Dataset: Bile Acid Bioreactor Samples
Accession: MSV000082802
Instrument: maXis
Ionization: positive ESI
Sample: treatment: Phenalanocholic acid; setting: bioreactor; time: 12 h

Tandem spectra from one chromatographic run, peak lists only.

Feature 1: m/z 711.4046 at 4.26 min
Main peaks: m/z 344.1811,345.1836,227.1018,496.3141
Other peaks: m/z 583.3216,584.3333,472.2385,199.1068,242.1494,229.1179

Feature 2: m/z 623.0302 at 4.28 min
Main peaks: m/z 540.0059,623.0322,477.9885,558.0161,475.9923,393.9698,455.9868,415.9726,541.0093,331.9540

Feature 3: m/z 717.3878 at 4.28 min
Main peaks: m/z 245.1129,508.2744,583.3278,409.2086,509.2777,344.1808,607.3459,246.1125,608.3477,455.2684

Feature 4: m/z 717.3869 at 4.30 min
Main peaks: m/z 245.1123,508.2789,583.3218,409.2095,607.3428,381.2104,310.1447
Other peaks: m/z 509.2846,101.0727,455.2641

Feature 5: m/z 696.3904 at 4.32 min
Main peaks: m/z 245.1140,200.1405,583.3102,228.1328
Other peaks: m/z 584.3224,622.0206,246.1139,344.1833,494.2702,227.0999

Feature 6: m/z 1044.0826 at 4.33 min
Main peaks: m/z 245.1138,827.4235,246.1197
Other peaks: m/z 373.1739,828.4268,583.3282,926.4942,845.5202,326.2068

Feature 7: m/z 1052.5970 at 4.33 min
Main peaks: m/z 245.1124,827.4348,246.1199,373.1749
Other peaks: m/z 828.4205,926.5045,636.3858,1001.6754,1023.4930,1035.9427

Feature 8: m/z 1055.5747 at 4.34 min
Main peaks: m/z 245.1136,828.4243,827.4454,246.1150,1045.1270
Other peaks: m/z 583.3270,1044.5872,373.1664,865.4684,945.2347

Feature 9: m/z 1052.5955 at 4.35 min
Main peaks: m/z 245.1137,827.4341,246.1171,828.4335,373.1725
Other peaks: m/z 583.3202,331.1511,1044.5687,374.1833,927.5126

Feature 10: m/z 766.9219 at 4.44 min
Main peaks: m/z 344.1810,508.2766,409.2073,607.3478,583.3286,509.2794,345.1894,608.3512
Other peaks: m/z 326.1713,584.3241

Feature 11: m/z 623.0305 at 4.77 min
Main peaks: m/z 540.0060,623.0321,477.9890,558.0171,475.9947,455.9895,393.9706,413.9748,415.9728,541.0105

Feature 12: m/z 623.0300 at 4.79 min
Main peaks: m/z 540.0055,623.0311,477.9888,558.0181,475.9927,393.9697,455.9883,413.9769,541.0082,415.9715

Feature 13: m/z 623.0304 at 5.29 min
Main peaks: m/z 623.0327,540.0066,477.9896,558.0180,393.9698,475.9927,455.9883,541.0070,415.9703,413.9762

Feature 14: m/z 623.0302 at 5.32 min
Main peaks: m/z 540.0064,623.0321,477.9913,558.0162,393.9707,455.9855,415.9731,475.9939,413.9741,541.0098

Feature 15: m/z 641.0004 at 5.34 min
Main peaks: m/z 136.0744,602.0273,431.2440,374.9573,480.9145,183.1583,641.0055

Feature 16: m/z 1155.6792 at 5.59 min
Main peaks: m/z 600.3259,601.3290,1155.6844,602.3190
Other peaks: m/z 595.3201,578.3465,155.0709,1151.6741,880.0218

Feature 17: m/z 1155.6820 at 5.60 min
Main peaks: m/z 600.3299,601.3280,1155.6863
Other peaks: m/z 602.3372

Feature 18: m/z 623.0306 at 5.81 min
Main peaks: m/z 623.0311,540.0075,477.9897,558.0201,475.9932,393.9706,455.9856,413.9751
Other peaks: m/z 541.0101,415.9730

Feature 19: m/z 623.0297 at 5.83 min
Main peaks: m/z 623.0325,540.0070,477.9909,558.0160,393.9722,475.9938,415.9720,455.9891,541.0089,413.9805

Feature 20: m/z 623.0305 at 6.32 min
Main peaks: m/z 540.0056,623.0326,477.9916,558.0190,455.9878,475.9958,393.9728,541.0119,415.9714,413.9774

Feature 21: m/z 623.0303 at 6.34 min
Main peaks: m/z 540.0062,623.0313,477.9892,558.0194,393.9709,475.9933,455.9891,415.9738
Other peaks: m/z 413.9771,541.0071

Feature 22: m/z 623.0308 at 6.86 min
Main peaks: m/z 540.0060,623.0331,477.9884,558.0156,455.9880,475.9940,393.9723,415.9752,541.0104,413.9748

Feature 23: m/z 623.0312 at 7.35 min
Main peaks: m/z 540.0047,623.0314,477.9884,558.0172,475.9956,393.9688,455.9879,415.9715,413.9814,331.9547

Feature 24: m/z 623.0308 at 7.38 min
Main peaks: m/z 623.0309,540.0060,477.9887,558.0195,393.9703,455.9901,475.9924,415.9729,413.9757,541.0136

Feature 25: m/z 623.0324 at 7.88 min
Main peaks: m/z 540.0068,623.0317,477.9909,558.0170,455.9867,393.9702,475.9932,415.9726,413.9748,541.0087

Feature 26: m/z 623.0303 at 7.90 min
Main peaks: m/z 623.0322,540.0068,477.9898,558.0151,475.9986,455.9860,393.9715,415.9744,413.9761,541.0078

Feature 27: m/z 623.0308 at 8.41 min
Main peaks: m/z 623.0322,540.0063,477.9907,558.0181,393.9698,455.9877,475.9945,415.9716,541.0074,413.9774

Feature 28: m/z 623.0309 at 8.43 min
Main peaks: m/z 623.0335,540.0054,477.9893,558.0167,415.9709,393.9683,455.9851,475.9953,331.9549,413.9767

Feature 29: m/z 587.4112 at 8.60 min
Main peaks: m/z 587.4120
Other peaks: m/z 266.8787

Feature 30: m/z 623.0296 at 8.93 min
Main peaks: m/z 623.0346,540.0075,477.9916,393.9723,558.0161,455.9840,415.9741,475.9943
Other peaks: m/z 331.9556,541.0074

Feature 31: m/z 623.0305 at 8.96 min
Main peaks: m/z 623.0314,540.0078,477.9884,558.0159,475.9937,393.9720,413.9738,455.9877,415.9729,541.0078

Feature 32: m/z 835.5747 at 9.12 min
Main peaks: m/z 835.5746
Other peaks: m/z 771.7519

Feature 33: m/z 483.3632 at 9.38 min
Main peaks: m/z 483.3643
Other peaks: m/z 173.0830,285.8189,176.0656,164.0555

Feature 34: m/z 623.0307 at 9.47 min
Main peaks: m/z 540.0054,623.0317,477.9884,558.0169,393.9715,455.9871,475.9923,415.9708,413.9782,331.9524

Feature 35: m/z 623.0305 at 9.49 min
Main peaks: m/z 623.0319,540.0059,477.9908,558.0187,455.9884,475.9953,393.9714,413.9744,541.0078
Other peaks: m/z 331.9542

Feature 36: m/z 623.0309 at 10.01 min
Main peaks: m/z 623.0318,540.0054,477.9909,558.0164,475.9955,393.9703,415.9731,455.9894,541.0051,413.9747

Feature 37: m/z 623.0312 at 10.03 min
Main peaks: m/z 540.0063,623.0326,477.9896,558.0178,475.9942,415.9753,393.9703,455.9875,541.0070,413.9790

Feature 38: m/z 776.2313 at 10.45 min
Main peaks: m/z 355.0721,299.0609,223.0655,356.0678,359.0259,371.1021,167.0574,285.0082,357.0631,372.1046

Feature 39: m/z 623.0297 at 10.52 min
Main peaks: m/z 540.0063,623.0329,477.9879,558.0172,475.9944,393.9709,455.9880,415.9724,331.9545,413.9763

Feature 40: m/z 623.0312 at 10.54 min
Main peaks: m/z 540.0063,623.0305,477.9891,558.0190,475.9930,393.9703,455.9886,415.9723,413.9769,541.0083

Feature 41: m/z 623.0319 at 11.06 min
Main peaks: m/z 540.0071,623.0314,477.9905,558.0169,475.9965,393.9696,455.9883,415.9744,413.9776,541.0071

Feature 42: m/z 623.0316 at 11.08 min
Main peaks: m/z 623.0324,540.0050,558.0156,477.9900,455.9879,415.9706,475.9943,393.9712,413.9765,541.0096

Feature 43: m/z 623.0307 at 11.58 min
Main peaks: m/z 540.0050,623.0309,477.9892,558.0198,393.9668,475.9922,455.9897,331.9565,373.9638,353.9582

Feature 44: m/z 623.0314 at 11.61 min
Main peaks: m/z 623.0313,540.0063,477.9888,413.9808,558.0178,455.9861,475.9893,393.9672,351.9631,541.0071

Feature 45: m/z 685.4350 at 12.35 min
Main peaks: m/z 685.4341,176.0668
Other peaks: m/z 162.0462,551.0193,345.2320,255.0631,343.1724,411.9131

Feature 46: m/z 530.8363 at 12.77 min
Main peaks: m/z 158.9649,226.9537,90.9770,176.0659,162.0497,120.9881,135.0023
Other peaks: m/z 190.9714,329.2390,227.9589

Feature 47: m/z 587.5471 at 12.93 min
Main peaks: m/z 587.5455
Other peaks: m/z 176.0682,247.1328,226.9465

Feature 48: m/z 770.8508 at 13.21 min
Main peaks: m/z 226.9520,362.9258,430.9157,158.9647
Other peaks: m/z 294.9413,498.9026,195.0049,363.9316,227.9540

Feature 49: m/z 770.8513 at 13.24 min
Main peaks: m/z 226.9518,362.9262,430.9163,294.9370
Other peaks: m/z 363.9298,498.9051,227.9531,90.9776,158.9665,228.9562

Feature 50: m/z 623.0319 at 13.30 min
Main peaks: m/z 623.0361,540.0073,477.9892,558.0170,475.9917,415.9722,226.9492,541.0032,413.9744,393.9699

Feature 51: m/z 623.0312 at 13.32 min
Main peaks: m/z 540.0081,623.0336,477.9880,558.0165,475.9923,331.9514,455.9902,541.0021,393.9751,413.9741

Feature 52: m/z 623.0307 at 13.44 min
Main peaks: m/z 540.0063,623.0325,477.9895,558.0165,475.9958,393.9717,455.9875,415.9719,413.9795,541.0067

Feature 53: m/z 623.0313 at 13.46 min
Main peaks: m/z 540.0067,623.0327,477.9887,558.0162,475.9945,393.9714,455.9880,415.9700,413.9749,541.0126

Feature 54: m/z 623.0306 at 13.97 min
Main peaks: m/z 623.0326,540.0069,477.9889,558.0185,393.9705,475.9937,455.9886,413.9775,541.0087,415.9758

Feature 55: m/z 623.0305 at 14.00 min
Main peaks: m/z 623.0322,540.0062,477.9893,558.0161,393.9712,475.9937,455.9889,413.9752,415.9736,541.0092
